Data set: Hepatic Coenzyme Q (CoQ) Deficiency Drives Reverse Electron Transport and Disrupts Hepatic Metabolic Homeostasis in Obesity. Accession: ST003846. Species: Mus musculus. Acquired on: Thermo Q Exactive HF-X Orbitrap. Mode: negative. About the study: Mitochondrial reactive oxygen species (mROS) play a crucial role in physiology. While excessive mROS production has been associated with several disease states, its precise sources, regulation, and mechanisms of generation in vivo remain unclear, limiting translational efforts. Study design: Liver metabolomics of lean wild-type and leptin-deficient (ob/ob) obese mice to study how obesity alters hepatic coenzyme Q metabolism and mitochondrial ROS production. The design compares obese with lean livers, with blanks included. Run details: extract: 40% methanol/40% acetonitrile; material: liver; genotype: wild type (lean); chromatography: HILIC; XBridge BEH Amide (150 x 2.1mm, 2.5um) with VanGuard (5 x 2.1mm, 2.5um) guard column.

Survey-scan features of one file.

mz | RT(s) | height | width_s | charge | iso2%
142.999 | 316 | 4.6e4 | 11 | - | -
165.019 | 316 | 3.9e4 | 43 | - | -
209.067 | 316 | 3.9e4 | 8 | - | -
158.119 | 316 | 3.3e4 | 4 | - | -
322.968 | 316 | 3.3e4 | 13 | - | -
176.984 | 316 | 3.3e4 | 12 | - | -
456.996 | 316 | 3.1e4 | 19 | - | -
99.926 | 316 | 2.9e4 | 17 | - | -
208.935 | 316 | 2.6e4 | 12 | - | -
217.062 | 316 | 2.6e4 | 17 | - | -
422.998 | 316 | 2.3e4 | 17 | - | -
155.947 | 316 | 2.2e4 | 9 | - | -
141.078 | 316 | 2.2e4 | 31 | - | -
236.953 | 316 | 1.9e4 | 9 | - | -
344.133 | 316 | 1.9e4 | 4 | - | -
240.964 | 316 | 1.9e4 | 11 | - | -
182.922 | 317 | 4.8e4 | 16 | - | -
262.070 | 317 | 4.3e4 | 6 | - | -
272.062 | 317 | 2.5e4 | 8 | - | -
100.986 | 317 | 1.9e4 | 8 | - | -
99.007 | 318 | 1.8e5 | 13 | - | -
232.764 | 318 | 1.5e5 | 27 | - | -
234.762 | 318 | 1.1e5 | 27 | - | -
230.766 | 318 | 1.1e5 | 27 | - | -
236.759 | 318 | 3.6e4 | 9 | - | -
116.973 | 318 | 3.4e4 | 9 | - | -
134.895 | 318 | 2.6e4 | 33 | - | -
203.023 | 318 | 1.9e4 | 45 | - | -
176.949 | 320 | 1.1e5 | 18 | - | -
181.010 | 320 | 8.4e4 | 13 | - | -
178.945 | 320 | 5.7e4 | 13 | - | -
176.818 | 320 | 4.8e4 | 67 | - | -
141.048 | 320 | 4.8e4 | 17 | - | -
195.906 | 320 | 3.6e4 | 11 | - | -
421.002 | 320 | 3.0e4 | 13 | - | -
196.902 | 320 | 3.0e4 | 14 | - | -
404.971 | 320 | 2.4e4 | 10 | - | -
236.916 | 320 | 2.2e4 | 8 | - | -
132.896 | 320 | 2.1e4 | 22 | - | -
272.883 | 320 | 2.1e4 | 4 | - | -
270.943 | 320 | 2.0e4 | 10 | - | -
118.927 | 320 | 1.8e4 | 21 | - | -
362.960 | 320 | 1.8e4 | 9 | - | -
146.082 | 321 | 5.9e4 | 9 | - | -
99.972 | 321 | 2.8e4 | 18 | - | -
340.995 | 321 | 1.9e4 | 41 | - | -
128.072 | 323 | 7.5e4 | 5 | - | -
139.052 | 323 | 4.7e4 | 7 | - | -
119.976 | 323 | 4.1e4 | 18 | - | -
102.056 | 323 | 3.8e4 | 5 | - | -
159.887 | 323 | 2.8e4 | 17 | - | -
105.019 | 324 | 1.4e5 | 7 | - | -
218.999 | 324 | 4.3e4 | 63 | - | -
236.950 | 324 | 2.6e4 | 4 | - | -
132.841 | 324 | 2.1e4 | 24 | - | -
326.146 | 324 | 1.9e4 | 9 | - | -
238.094 | 324 | 1.9e4 | 5 | - | -
157.051 | 324 | 1.9e4 | 44 | - | -
304.071 | 325 | 9.7e4 | 14 | - | -
360.130 | 325 | 3.6e4 | 8 | - | -
163.061 | 325 | 2.9e4 | 9 | - | -
159.066 | 325 | 2.6e4 | 23 | - | -
139.916 | 325 | 2.3e4 | 17 | - | -
134.837 | 325 | 2.3e4 | 23 | - | -
205.833 | 325 | 2.1e4 | 13 | - | -
402.991 | 325 | 2.1e4 | 17 | - | -
196.025 | 325 | 2.0e4 | 14 | - | -
274.061 | 326 | 1.0e5 | 6 | - | -
213.971 | 326 | 7.6e4 | 8 | - | -
356.064 | 326 | 4.0e4 | 6 | - | -
280.078 | 326 | 3.9e4 | 6 | - | -
215.968 | 326 | 3.8e4 | 10 | - | -
265.076 | 326 | 3.5e4 | 16 | - | -
145.062 | 326 | 3.4e4 | 6 | - | -
304.901 | 326 | 2.6e4 | 5 | - | -
252.066 | 326 | 2.5e4 | 6 | - | -
160.977 | 326 | 1.9e4 | 16 | - | -
188.070 | 326 | 1.9e4 | 6 | - | -
219.034 | 326 | 1.8e4 | 14 | - | -
293.971 | 328 | 1.2e5 | 6 | - | -
367.136 | 328 | 1.1e5 | 8 | - | -
295.969 | 328 | 7.6e4 | 8 | - | -
137.918 | 328 | 7.5e4 | 17 | - | -
514.673 | 328 | 4.2e4 | 5 | - | -
125.072 | 328 | 3.8e4 | 6 | - | -
127.051 | 328 | 2.5e4 | 6 | - | -
169.062 | 328 | 2.1e4 | 8 | - | -
302.903 | 328 | 1.9e4 | 6 | - | -
281.249 | 328 | 1.9e4 | 52 | - | -
269.076 | 328 | 1.9e4 | 5 | - | -
89.039 | 328 | 1.8e4 | 11 | - | -
136.967 | 329 | 5.6e4 | 28 | - | -
254.943 | 329 | 5.5e4 | 11 | - | -
320.988 | 329 | 4.2e4 | 19 | - | -
175.073 | 329 | 3.4e4 | 8 | - | -
279.233 | 329 | 2.3e4 | 32 | - | -
92.977 | 329 | 2.3e4 | 16 | - | -
203.835 | 329 | 2.0e4 | 14 | - | -
111.020 | 329 | 1.8e4 | 9 | - | -
158.909 | 330 | 1.1e5 | 17 | - | -
252.945 | 330 | 1.1e5 | 11 | - | -
114.920 | 330 | 1.1e5 | 16 | - | -
115.040 | 330 | 8.1e4 | 16 | - | -
287.052 | 330 | 6.7e4 | 6 | - | -
116.918 | 330 | 4.8e4 | 17 | - | -
99.045 | 330 | 3.9e4 | 13 | - | -
221.012 | 330 | 3.7e4 | 14 | - | -
166.984 | 330 | 2.0e4 | 24 | - | -
182.922 | 330 | 1.9e4 | 13 | - | -
312.731 | 330 | 1.9e4 | 10 | - | -
125.025 | 332 | 2.1e5 | 13 | 1 | -
225.796 | 332 | 1.8e5 | 17 | - | -
305.023 | 332 | 1.6e5 | 39 | 1 | -
220.996 | 332 | 1.5e5 | 49 | 1 | -
129.020 | 332 | 1.5e5 | 22 | - | -
276.955 | 332 | 1.4e5 | 14 | - | -
191.020 | 332 | 1.3e5 | 23 | - | -
261.059 | 332 | 1.3e5 | 13 | - | -
269.088 | 332 | 1.2e5 | 13 | - | -
84.009 | 332 | 1.1e5 | 16 | - | -
235.974 | 332 | 9.8e4 | 62 | 1 | -
419.049 | 332 | 9.2e4 | 12 | - | -
278.953 | 332 | 8.9e4 | 13 | - | -
147.030 | 332 | 8.9e4 | 17 | - | -
97.030 | 332 | 7.0e4 | 13 | - | -
145.051 | 332 | 5.4e4 | 23 | - | -
128.035 | 332 | 5.3e4 | 16 | - | -
225.062 | 332 | 5.2e4 | 11 | - | -
201.038 | 332 | 5.1e4 | 15 | - | -
140.987 | 332 | 5.0e4 | 37 | - | -
387.026 | 332 | 4.7e4 | 38 | - | -
111.009 | 332 | 3.8e4 | 15 | - | -
277.024 | 332 | 3.8e4 | 11 | - | -
302.998 | 332 | 3.4e4 | 10 | - | -
138.965 | 332 | 3.3e4 | 14 | - | -
424.032 | 332 | 3.2e4 | 15 | - | -
281.070 | 332 | 2.8e4 | 13 | - | -
177.041 | 332 | 2.8e4 | 17 | - | -
241.969 | 332 | 2.6e4 | 79 | - | -
410.988 | 332 | 2.6e4 | 31 | - | -
126.905 | 332 | 2.5e4 | 26 | - | -
280.950 | 332 | 2.5e4 | 10 | - | -
243.049 | 332 | 2.4e4 | 15 | - | -
128.918 | 332 | 2.4e4 | 11 | - | -
173.082 | 332 | 2.3e4 | 22 | - | -
135.001 | 332 | 2.1e4 | 12 | - | -
246.805 | 332 | 2.0e4 | 9 | - | -
427.019 | 332 | 1.9e4 | 30 | - | -
205.053 | 332 | 1.8e4 | 14 | - | -
72.993 | 333 | 2.1e5 | 11 | - | -
321.081 | 333 | 2.0e5 | 14 | 1 | -
383.065 | 333 | 1.8e5 | 7 | 1 | -
153.017 | 333 | 1.3e5 | 16 | - | -
83.014 | 333 | 1.3e5 | 13 | - | -
75.009 | 333 | 1.0e5 | 11 | - | -
337.046 | 333 | 8.8e4 | 9 | - | -
99.009 | 333 | 8.3e4 | 16 | - | -
229.003 | 333 | 5.9e4 | 15 | - | -
299.099 | 333 | 5.8e4 | 11 | - | -
300.999 | 333 | 5.1e4 | 13 | - | -
547.169 | 333 | 4.6e4 | 9 | - | -
112.017 | 333 | 4.1e4 | 11 | - | -
343.063 | 333 | 4.0e4 | 7 | - | -
227.794 | 333 | 3.5e4 | 17 | - | -
441.123 | 333 | 3.1e4 | 6 | - | -
188.972 | 333 | 2.6e4 | 16 | - | -
133.014 | 333 | 2.6e4 | 22 | - | -
495.035 | 333 | 2.6e4 | 16 | - | -
171.028 | 333 | 2.1e4 | 16 | - | -
381.102 | 333 | 2.0e4 | 9 | - | -
308.099 | 333 | 2.0e4 | 10 | - | -
315.093 | 334 | 1.6e5 | 9 | 1 | -
179.101 | 334 | 6.9e4 | 13 | - | -
165.041 | 334 | 6.5e4 | 13 | - | -
179.014 | 334 | 6.3e4 | 11 | - | -
411.123 | 334 | 5.0e4 | 9 | - | -
401.130 | 334 | 4.9e4 | 6 | - | -
187.098 | 334 | 4.3e4 | 20 | - | -
112.986 | 334 | 4.2e4 | 23 | - | -
253.057 | 334 | 3.9e4 | 9 | - | -
178.924 | 334 | 3.8e4 | 10 | - | -
179.187 | 334 | 3.7e4 | 11 | - | -
114.902 | 334 | 3.7e4 | 16 | - | -
129.056 | 334 | 3.7e4 | 74 | - | -
501.052 | 334 | 3.5e4 | 16 | - | -
89.040 | 334 | 3.5e4 | 13 | - | -
107.035 | 334 | 3.4e4 | 14 | - | -
235.020 | 334 | 2.8e4 | 17 | - | -
259.029 | 334 | 2.3e4 | 11 | - | -
117.019 | 334 | 2.3e4 | 16 | - | -
113.047 | 334 | 2.3e4 | 13 | - | -
117.056 | 334 | 2.2e4 | 65 | - | -
216.946 | 334 | 2.1e4 | 11 | - | -
247.014 | 334 | 2.1e4 | 10 | - | -
192.052 | 334 | 2.0e4 | 16 | - | -
89.070 | 334 | 1.9e4 | 10 | - | -
425.065 | 334 | 1.9e4 | 13 | - | -
114.921 | 335 | 1.6e5 | 17 | - | -
156.997 | 335 | 1.4e5 | 42 | - | -
103.040 | 335 | 7.9e4 | 103 | - | -
311.110 | 335 | 5.6e4 | 8 | - | -
202.988 | 335 | 3.9e4 | 23 | - | -
216.099 | 335 | 3.9e4 | 7 | - | -
131.046 | 335 | 3.1e4 | 6 | - | -
224.024 | 335 | 2.2e4 | 45 | - | -
441.030 | 335 | 1.8e4 | 17 | - | -
180.942 | 335 | 1.8e4 | 4 | - | -
224.993 | 335 | 1.8e4 | 45 | - | -
98.907 | 335 | 1.8e4 | 29 | - | -
300.010 | 337 | 5.1e4 | 41 | - | -
141.047 | 337 | 4.7e4 | 18 | - | -
88.041 | 337 | 3.8e4 | 7 | - | -
99.926 | 337 | 1.8e4 | 15 | - | -
127.001 | 338 | 6.3e4 | 39 | - | -
294.120 | 338 | 5.2e4 | 9 | - | -
196.059 | 340 | 1.4e5 | 8 | 1 | -
127.898 | 340 | 1.2e5 | 15 | - | -
173.057 | 340 | 9.6e4 | 10 | - | -
158.939 | 340 | 4.9e4 | 48 | - | -
272.045 | 340 | 3.4e4 | 6 | - | -
278.062 | 340 | 1.8e4 | 6 | - | -
98.007 | 341 | 9.3e4 | 7 | - | -
83.025 | 341 | 5.6e4 | 67 | - | -
226.997 | 341 | 2.4e4 | 12 | - | -
254.961 | 341 | 2.1e4 | 13 | - | -
127.014 | 341 | 1.9e4 | 6 | - | -
228.081 | 343 | 1.1e5 | 7 | - | -
76.970 | 343 | 9.5e4 | 15 | - | -
114.936 | 343 | 6.0e4 | 7 | - | -
116.935 | 343 | 2.7e4 | 6 | - | -
272.993 | 343 | 1.8e4 | 6 | - | -
310.085 | 343 | 1.8e4 | 7 | - | -
196.995 | 344 | 5.6e4 | 15 | - | -
176.950 | 346 | 1.7e5 | 13 | - | -
154.948 | 346 | 1.5e5 | 15 | - | -
246.981 | 346 | 9.1e4 | 15 | - | -
338.999 | 346 | 7.0e4 | 13 | 1 | -
117.929 | 346 | 6.4e4 | 39 | - | -
173.958 | 346 | 5.8e4 | 15 | - | -
132.982 | 346 | 5.5e4 | 16 | - | -
195.906 | 346 | 4.6e4 | 11 | - | -
196.902 | 346 | 4.0e4 | 11 | - | -
286.974 | 346 | 4.0e4 | 12 | - | -
236.916 | 346 | 3.9e4 | 13 | - | -
232.925 | 346 | 3.5e4 | 11 | - | -
114.934 | 346 | 3.3e4 | 15 | - | -
421.002 | 346 | 3.3e4 | 13 | - | -
404.971 | 346 | 2.9e4 | 13 | - | -
146.909 | 346 | 2.9e4 | 15 | - | -
272.883 | 346 | 2.6e4 | 10 | - | -
208.935 | 346 | 2.5e4 | 11 | - | -
238.912 | 346 | 2.0e4 | 11 | - | -
192.912 | 346 | 1.9e4 | 10 | - | -
217.063 | 346 | 1.9e4 | 12 | - | -
486.974 | 346 | 1.9e4 | 16 | - | -
234.921 | 346 | 1.9e4 | 11 | - | -
81.046 | 346 | 1.9e4 | 7 | - | -
240.964 | 346 | 1.8e4 | 10 | - | -
280.957 | 346 | 1.8e4 | 11 | - | -
181.010 | 347 | 9.9e4 | 13 | - | -
256.996 | 347 | 9.7e4 | 15 | - | -
204.971 | 347 | 7.0e4 | 13 | - | -
463.013 | 347 | 4.0e4 | 38 | - | -
322.968 | 347 | 3.9e4 | 11 | - | -
328.985 | 347 | 3.9e4 | 16 | - | -
263.013 | 347 | 3.9e4 | 21 | - | -
236.953 | 347 | 3.9e4 | 10 | - | -
232.979 | 347 | 3.8e4 | 15 | - | -
345.016 | 347 | 3.3e4 | 38 | - | -
176.984 | 347 | 3.2e4 | 13 | - | -
269.890 | 347 | 3.0e4 | 6 | - | -
456.996 | 347 | 2.9e4 | 15 | - | -
332.982 | 347 | 2.0e4 | 13 | - | -
114.920 | 347 | 2.0e4 | 7 | - | -
99.007 | 349 | 2.0e5 | 15 | 1 | -
156.913 | 349 | 1.7e5 | 7 | - | -
245.845 | 349 | 9.7e4 | 6 | - | -
112.923 | 349 | 9.6e4 | 7 | - | -
178.945 | 349 | 8.5e4 | 16 | - | -
158.911 | 349 | 6.4e4 | 6 | - | -
114.921 | 349 | 4.3e4 | 6 | - | -
179.919 | 349 | 3.0e4 | 6 | - | -
143.916 | 349 | 2.9e4 | 6 | - | -
95.980 | 349 | 2.8e4 | 13 | - | -
158.909 | 349 | 2.3e4 | 6 | - | -
224.804 | 349 | 2.2e4 | 6 | - | -
142.996 | 350 | 4.6e4 | 10 | - | -
262.955 | 350 | 3.4e4 | 4 | - | -
141.109 | 350 | 3.0e4 | 7 | - | -
278.987 | 350 | 2.6e4 | 4 | - | -
140.005 | 351 | 8.3e4 | 7 | - | -
396.984 | 351 | 5.0e4 | 5 | - | -
265.075 | 351 | 4.8e4 | 5 | - | -
120.017 | 351 | 4.4e4 | 5 | - | -
267.091 | 351 | 3.4e4 | 5 | - | -
215.015 | 351 | 2.9e4 | 6 | - | -
376.907 | 351 | 2.7e4 | 4 | - | -
123.020 | 351 | 1.8e4 | 6 | - | -
156.956 | 353 | 1.8e5 | 8 | 1 | 19
294.903 | 353 | 5.1e4 | 13 | - | -
281.996 | 353 | 4.1e4 | 6 | - | -
341.069 | 354 | 6.7e4 | 6 | - | -
439.046 | 354 | 5.6e4 | 5 | - | -
392.880 | 354 | 5.3e4 | 9 | - | -
436.907 | 354 | 2.6e4 | 5 | - | -
537.024 | 354 | 2.0e4 | 5 | - | -
356.941 | 355 | 1.8e5 | 5 | - | -
648.856 | 355 | 1.4e5 | 5 | - | -
550.879 | 355 | 1.4e5 | 5 | - | -
784.791 | 355 | 1.4e5 | 5 | 1 | 68
552.894 | 355 | 1.4e5 | 5 | - | -
452.902 | 355 | 1.3e5 | 5 | - | -
142.975 | 355 | 1.3e5 | 8 | - | -
608.911 | 355 | 1.2e5 | 7 | - | -
728.881 | 355 | 1.2e5 | 5 | - | -
588.834 | 355 | 1.1e5 | 5 | - | -
171.007 | 355 | 8.8e4 | 7 | - | -
137.997 | 355 | 8.4e4 | 12 | - | -
882.769 | 355 | 8.0e4 | 5 | - | -
604.865 | 355 | 7.8e4 | 5 | - | -
706.890 | 355 | 7.0e4 | 5 | - | -
392.938 | 355 | 5.8e4 | 12 | - | -
980.746 | 355 | 5.3e4 | 5 | - | -
606.863 | 355 | 5.2e4 | 5 | - | -
884.767 | 355 | 5.1e4 | 5 | - | -
212.958 | 355 | 4.7e4 | 8 | - | -
826.858 | 355 | 4.7e4 | 5 | - | -
490.915 | 355 | 4.5e4 | 9 | - | -
650.854 | 355 | 4.4e4 | 5 | - | -
552.876 | 355 | 4.3e4 | 5 | - | -
490.857 | 355 | 4.1e4 | 8 | - | -
454.900 | 355 | 3.9e4 | 5 | - | -
354.925 | 355 | 3.8e4 | 7 | - | -
338.929 | 355 | 3.6e4 | 5 | - | -
730.879 | 355 | 3.5e4 | 5 | - | -
590.832 | 355 | 3.4e4 | 7 | - | -
97.977 | 355 | 3.4e4 | 8 | - | -
610.910 | 355 | 3.2e4 | 5 | - | -
258.964 | 355 | 2.7e4 | 5 | - | -
156.721 | 355 | 2.6e4 | 8 | - | -
156.161 | 355 | 2.4e4 | 5 | - | -
388.912 | 355 | 2.1e4 | 8 | - | -
746.832 | 355 | 1.8e4 | 5 | - | -
202.939 | 356 | 8.1e4 | 5 | - | -
200.033 | 356 | 7.4e4 | 8 | - | -
157.479 | 356 | 5.5e4 | 8 | - | -
156.506 | 356 | 5.4e4 | 8 | - | -
204.937 | 356 | 3.5e4 | 5 | - | -
141.047 | 356 | 3.4e4 | 18 | - | -
670.838 | 356 | 3.2e4 | 9 | - | -
159.025 | 356 | 2.4e4 | 8 | - | -
768.817 | 356 | 2.2e4 | 8 | - | -
320.997 | 358 | 1.0e5 | 13 | - | -
418.974 | 358 | 7.3e4 | 12 | - | -
233.007 | 358 | 4.7e4 | 5 | - | -
516.951 | 358 | 4.1e4 | 9 | - | -
417.323 | 358 | 4.1e4 | 7 | - | -
265.075 | 358 | 3.4e4 | 7 | - | -
187.002 | 358 | 2.3e4 | 11 | - | -
468.924 | 358 | 2.1e4 | 15 | - | -
149.945 | 359 | 1.7e5 | 7 | - | -
182.955 | 359 | 1.5e5 | 7 | - | -
102.056 | 359 | 1.3e5 | 9 | - | -
136.967 | 359 | 1.1e5 | 6 | - | -
158.970 | 359 | 1.1e5 | 16 | - | -
114.980 | 359 | 7.7e4 | 15 | - | -
294.961 | 359 | 4.1e4 | 15 | - | -
138.965 | 359 | 3.9e4 | 7 | - | -
494.960 | 359 | 2.8e4 | 18 | - | -
474.883 | 359 | 2.6e4 | 7 | - | -
162.104 | 359 | 2.3e4 | 4 | - | -
192.958 | 359 | 1.9e4 | 10 | - | -
179.919 | 361 | 8.0e4 | 18 | - | -
88.041 | 361 | 6.5e4 | 7 | - | -
155.046 | 361 | 5.6e4 | 18 | - | -
196.025 | 361 | 3.6e4 | 5 | - | -
181.917 | 361 | 3.0e4 | 18 | - | -
146.909 | 361 | 3.0e4 | 5 | - | -
376.906 | 361 | 2.7e4 | 8 | - | -
140.925 | 361 | 2.4e4 | 5 | - | -
370.947 | 361 | 2.2e4 | 16 | - | -
204.969 | 361 | 1.8e4 | 5 | - | -
125.900 | 362 | 2.2e5 | 18 | 1 | 36
278.929 | 362 | 3.8e4 | 12 | - | -
252.945 | 362 | 2.5e4 | 4 | - | -
272.970 | 362 | 2.3e4 | 18 | - | -
180.924 | 363 | 1.1e5 | 15 | - | -
76.970 | 363 | 9.3e4 | 5 | - | -
127.051 | 363 | 6.9e4 | 7 | - | -
182.922 | 363 | 4.2e4 | 15 | - | -
145.014 | 363 | 2.9e4 | 16 | - | -
159.870 | 363 | 1.8e4 | 15 | - | -
223.799 | 365 | 1.9e5 | 14 | 1 | 55
221.801 | 365 | 1.7e5 | 14 | - | -
155.874 | 365 | 1.5e5 | 15 | - | -
142.996 | 365 | 6.7e4 | 10 | - | -
124.008 | 365 | 6.6e4 | 20 | - | -
160.949 | 365 | 5.5e4 | 10 | - | -
158.909 | 365 | 5.3e4 | 11 | - | -
262.955 | 365 | 5.2e4 | 15 | - | -
